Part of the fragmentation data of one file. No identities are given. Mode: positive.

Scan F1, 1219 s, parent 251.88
BEGIN PEAKS
mz 83.84 | height 18
mz 109.88 | height 19
mz 148.84 | height 58
mz 165.93 | height 61
mz 178.07 | height 19
mz 185.13 | height 60
mz 190.96 | height 35
mz 192.95 | height 34
mz 201.06 | height 22
mz 208.03 | height 77
mz 223.05 | height 100
mz 233.00 | height 59
mz 234.01 | height 100
mz 234.99 | height 84
END PEAKS

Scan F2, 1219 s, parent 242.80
BEGIN PEAKS
mz 111.91 | height 4
mz 128.98 | height 7
mz 152.90 | height 6
mz 167.84 | height 4
mz 197.01 | height 3
mz 197.99 | height 4
mz 199.99 | height 3
mz 210.03 | height 6
mz 213.93 | height 3
mz 215.11 | height 14
mz 224.07 | height 13
mz 225.03 | height 100
mz 226.10 | height 29
mz 228.97 | height 12
END PEAKS

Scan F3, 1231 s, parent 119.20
BEGIN PEAKS
mz 57.88 | height 98
mz 58.84 | height 100
mz 59.86 | height 3
mz 71.82 | height 28
mz 72.86 | height 7
mz 74.01 | height 1
mz 75.98 | height 1
mz 100.05 | height 3
mz 100.96 | height 20
mz 101.83 | height 2
END PEAKS

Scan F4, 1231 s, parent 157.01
BEGIN PEAKS
mz 70.84 | height 2
mz 73.90 | height 12
mz 96.81 | height 4
mz 97.84 | height 1
mz 109.90 | height 11
mz 110.91 | height 1
mz 111.85 | height 100
mz 112.88 | height 5
mz 113.96 | height 4
mz 129.80 | height 3
END PEAKS

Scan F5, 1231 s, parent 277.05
BEGIN PEAKS
mz 202.02 | height 1
mz 210.11 | height 2
mz 212.11 | height 3
mz 226.00 | height 1
mz 231.06 | height 9
mz 232.05 | height 2
mz 242.10 | height 2
mz 243.02 | height 6
mz 244.03 | height 17
mz 245.03 | height 3
mz 246.05 | height 1
mz 258.03 | height 100
mz 259.02 | height 21
mz 259.98 | height 4
END PEAKS

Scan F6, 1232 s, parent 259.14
BEGIN PEAKS
mz 128.94 | height 7
mz 139.94 | height 12
mz 140.98 | height 10
mz 182.04 | height 7
mz 197.99 | height 16
mz 210.05 | height 53
mz 211.00 | height 7
mz 214.10 | height 8
mz 222.06 | height 12
mz 230.99 | height 36
mz 240.12 | height 38
mz 241.07 | height 33
mz 242.94 | height 100
mz 243.94 | height 13
END PEAKS

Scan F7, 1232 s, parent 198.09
BEGIN PEAKS
mz 82.86 | height 6
mz 100.96 | height 5
mz 128.94 | height 4
mz 136.86 | height 57
mz 139.05 | height 4
mz 144.22 | height 27
mz 153.18 | height 6
mz 153.98 | height 27
mz 154.97 | height 38
mz 156.02 | height 18
mz 169.09 | height 49
mz 171.16 | height 29
mz 180.13 | height 100
mz 181.13 | height 49
END PEAKS

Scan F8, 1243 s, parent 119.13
BEGIN PEAKS
mz 57.85 | height 100
mz 58.84 | height 75
mz 59.98 | height 3
mz 71.91 | height 43
mz 72.87 | height 3
mz 99.84 | height 12
mz 100.83 | height 44
mz 102.09 | height 1
END PEAKS

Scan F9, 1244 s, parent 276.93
BEGIN PEAKS
mz 202.03 | height 1
mz 210.06 | height 2
mz 212.09 | height 3
mz 226.05 | height 1
mz 231.02 | height 9
mz 232.02 | height 2
mz 241.98 | height 2
mz 243.02 | height 5
mz 244.03 | height 15
mz 245.04 | height 3
mz 258.02 | height 100
mz 259.01 | height 17
END PEAKS

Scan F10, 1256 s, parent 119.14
BEGIN PEAKS
mz 57.24 | height 1
mz 57.78 | height 97
mz 58.85 | height 100
mz 59.75 | height 4
mz 71.88 | height 45
mz 72.97 | height 5
mz 93.00 | height 1
mz 99.91 | height 5
mz 100.86 | height 31
mz 101.99 | height 7
END PEAKS

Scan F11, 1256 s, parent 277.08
BEGIN PEAKS
mz 202.00 | height 2
mz 210.08 | height 2
mz 212.02 | height 4
mz 226.01 | height 1
mz 231.02 | height 11
mz 232.03 | height 2
mz 241.95 | height 2
mz 243.00 | height 5
mz 244.00 | height 18
mz 244.98 | height 3
mz 258.07 | height 100
mz 259.03 | height 21
mz 259.99 | height 4
END PEAKS

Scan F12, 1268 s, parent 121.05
BEGIN PEAKS
mz 57.85 | height 12
mz 58.83 | height 23
mz 59.89 | height 5
mz 71.82 | height 3
mz 72.73 | height 3
mz 73.83 | height 100
mz 74.89 | height 2
mz 92.86 | height 19
mz 93.92 | height 2
mz 101.87 | height 98
mz 102.79 | height 24
mz 108.27 | height 9
mz 109.12 | height 7
mz 118.40 | height 2
END PEAKS

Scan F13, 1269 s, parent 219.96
BEGIN PEAKS
mz 83.83 | height 8
mz 102.20 | height 15
mz 103.11 | height 7
mz 116.91 | height 51
mz 119.06 | height 100
mz 132.91 | height 10
mz 150.06 | height 8
mz 159.00 | height 15
mz 160.90 | height 8
mz 174.82 | height 17
mz 176.07 | height 17
mz 188.90 | height 7
mz 201.08 | height 31
mz 201.91 | height 31
END PEAKS

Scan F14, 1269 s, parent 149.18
BEGIN PEAKS
mz 101.91 | height 14
mz 130.06 | height 100
mz 130.95 | height 14
mz 131.94 | height 1
END PEAKS

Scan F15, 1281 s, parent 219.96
BEGIN PEAKS
mz 89.89 | height 28
mz 102.01 | height 10
mz 117.04 | height 16
mz 117.99 | height 13
mz 118.97 | height 100
mz 133.10 | height 10
mz 158.94 | height 11
mz 160.02 | height 11
mz 174.98 | height 15
mz 175.98 | height 40
mz 183.91 | height 9
mz 200.99 | height 51
mz 201.86 | height 47
mz 206.22 | height 12
END PEAKS

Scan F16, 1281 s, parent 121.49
BEGIN PEAKS
mz 72.86 | height 14
mz 80.92 | height 25
mz 92.97 | height 94
mz 94.00 | height 100
mz 99.86 | height 18
mz 101.39 | height 22
mz 103.90 | height 17
mz 106.59 | height 38
mz 108.78 | height 72
mz 109.34 | height 91
mz 109.84 | height 37
mz 112.26 | height 56
mz 112.99 | height 24
mz 116.91 | height 21
END PEAKS

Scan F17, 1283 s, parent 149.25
BEGIN PEAKS
mz 101.90 | height 19
mz 119.84 | height 1
mz 129.91 | height 100
mz 130.91 | height 18
mz 131.97 | height 2
mz 132.91 | height 2
END PEAKS

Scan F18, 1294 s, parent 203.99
BEGIN PEAKS
mz 73.87 | height 20
mz 84.80 | height 8
mz 86.01 | height 9
mz 87.90 | height 6
mz 112.82 | height 53
mz 120.01 | height 7
mz 131.94 | height 8
mz 142.91 | height 99
mz 156.94 | height 10
mz 158.18 | height 10
mz 175.17 | height 19
mz 183.12 | height 10
mz 184.93 | height 100
mz 185.89 | height 38
END PEAKS

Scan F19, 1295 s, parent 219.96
BEGIN PEAKS
mz 83.88 | height 13
mz 89.95 | height 7
mz 101.81 | height 35
mz 118.09 | height 6
mz 119.12 | height 100
mz 120.21 | height 9
mz 145.08 | height 12
mz 173.24 | height 8
mz 176.05 | height 12
mz 190.25 | height 6
mz 190.75 | height 9
mz 200.91 | height 8
mz 201.96 | height 36
mz 203.04 | height 20
END PEAKS

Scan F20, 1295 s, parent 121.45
BEGIN PEAKS
mz 72.84 | height 12
mz 75.05 | height 13
mz 81.03 | height 8
mz 93.04 | height 53
mz 100.21 | height 18
mz 102.86 | height 22
mz 104.81 | height 6
mz 107.11 | height 15
mz 109.19 | height 100
mz 109.92 | height 11
mz 110.43 | height 9
mz 111.77 | height 7
mz 112.46 | height 13
mz 116.99 | height 7
END PEAKS

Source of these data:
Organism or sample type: Streptomyces roseosporus
Mass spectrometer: LTQ FT
Medium: agar medium
Time: day 4
Treatment: untreated control
Extract: polar
Material: colony on agar
Method: nanoDESI-MS, LTQ FT
Dataset: Streptomyces roseosporus vs. bacterial signaling metabolite
